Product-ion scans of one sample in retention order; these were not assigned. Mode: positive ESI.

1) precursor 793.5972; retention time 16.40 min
Large [over 30%]:
184.074
Medium [5 to 30%]:
185.078 339.292 603.541 782.564 790.568 791.579 793.601
Small [up to 5%]:
783.571

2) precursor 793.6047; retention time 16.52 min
Large [over 30%]:
184.077
Medium [5 to 30%]:
124.999 185.076 341.319 603.531 605.558 782.559 790.588 791.577 793.603
Small [up to 5%]:
604.539 621.486 733.588

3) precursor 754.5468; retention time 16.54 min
Large [over 30%]:
184.077 754.543
Medium [5 to 30%]:
146.985 185.078 549.498 571.491 706.547 728.508 751.556
Small [up to 5%]:
109.104 125.001 237.229 362.291 387.299 390.284 391.285 695.453 752.545

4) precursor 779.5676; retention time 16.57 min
Large [over 30%]:
184.077

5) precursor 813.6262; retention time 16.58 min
Large [over 30%]:
184.077
Medium [5 to 30%]:
185.080 186.083 809.597 810.611 811.610

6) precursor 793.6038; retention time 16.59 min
Large [over 30%]:
184.077
Medium [5 to 30%]:
185.079 186.081 603.546 605.552 606.562 728.529 732.582 790.573 791.573 793.606

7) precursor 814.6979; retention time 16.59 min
Large [over 30%]:
184.077
Medium [5 to 30%]:
125.001 185.079 810.608 811.617 812.626
Small [up to 5%]:
186.083

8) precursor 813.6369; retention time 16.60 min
Large [over 30%]:
184.077
Medium [5 to 30%]:
185.079 186.079 809.597 810.605 811.606
Small [up to 5%]:
813.626

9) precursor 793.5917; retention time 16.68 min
Large [over 30%]:
184.076
Medium [5 to 30%]:
146.985 185.082 265.255 340.299 341.310 605.553 606.558 732.565 734.570 789.622 793.594

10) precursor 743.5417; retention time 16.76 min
Large [over 30%]:
184.076
Medium [5 to 30%]:
146.983 185.079 601.540 732.560 733.571

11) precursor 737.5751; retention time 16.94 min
Large [over 30%]:
184.074
Medium [5 to 30%]:
185.077 186.078 733.559 734.563 735.568
Small [up to 5%]:
125.000

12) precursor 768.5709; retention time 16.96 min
Large [over 30%]:
184.073
Medium [5 to 30%]:
185.078 577.519 732.552 755.527 766.573
Small [up to 5%]:
124.999 733.552

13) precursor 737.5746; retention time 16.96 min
Large [over 30%]:
184.074 733.558 734.563
Medium [5 to 30%]:
185.077 735.568
Small [up to 5%]:
124.999 186.076

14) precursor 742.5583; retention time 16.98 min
Large [over 30%]:
184.073
Medium [5 to 30%]:
146.984 549.492 550.491 728.498 732.549 734.543

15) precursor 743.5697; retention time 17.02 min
Large [over 30%]:
184.072
Medium [5 to 30%]:
146.979 185.074 728.518 732.552 733.547
Small [up to 5%]:
571.464

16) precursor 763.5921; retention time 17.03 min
Large [over 30%]:
184.074
Medium [5 to 30%]:
185.076 759.573 760.582 761.589
Small [up to 5%]:
186.077

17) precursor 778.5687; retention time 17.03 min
Large [over 30%]:
184.075
Medium [5 to 30%]:
146.981

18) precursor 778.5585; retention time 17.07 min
Large [over 30%]:
184.075
Medium [5 to 30%]:
125.000 146.984 575.506 576.513 597.485

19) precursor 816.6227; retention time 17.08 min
Large [over 30%]:
184.075
Medium [5 to 30%]:
125.000 185.075 627.538 629.542 758.576 759.563 812.609 813.620 813.684 814.522 814.643 814.663
Small [up to 5%]:
760.554

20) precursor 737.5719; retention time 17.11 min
Large [over 30%]:
184.075 734.568
Medium [5 to 30%]:
185.078 186.079 733.561 735.569

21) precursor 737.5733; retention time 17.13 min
Large [over 30%]:
184.074
Medium [5 to 30%]:
185.077 186.079 733.555 734.563 735.565

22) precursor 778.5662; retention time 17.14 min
Large [over 30%]:
146.982 184.074
Medium [5 to 30%]:
575.500 597.483 598.488
Small [up to 5%]:
721.485

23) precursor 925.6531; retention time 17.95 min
Large [over 30%]:
922.011 923.018
Medium [5 to 30%]:
789.980 791.010 924.022
Small [up to 5%]:
677.977

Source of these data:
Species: Homo sapiens
Acquired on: maXis
Preparation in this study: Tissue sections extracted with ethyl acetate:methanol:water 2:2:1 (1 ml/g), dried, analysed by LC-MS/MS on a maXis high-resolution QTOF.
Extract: ethyl acetate:methanol:water 2:2:1
Clinical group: cystic fibrosis
Material: lung tissue
Title: Cystic Fibrosis Human lung tissue
Tags: cystic fibrosis, human tissue, lung
Accession: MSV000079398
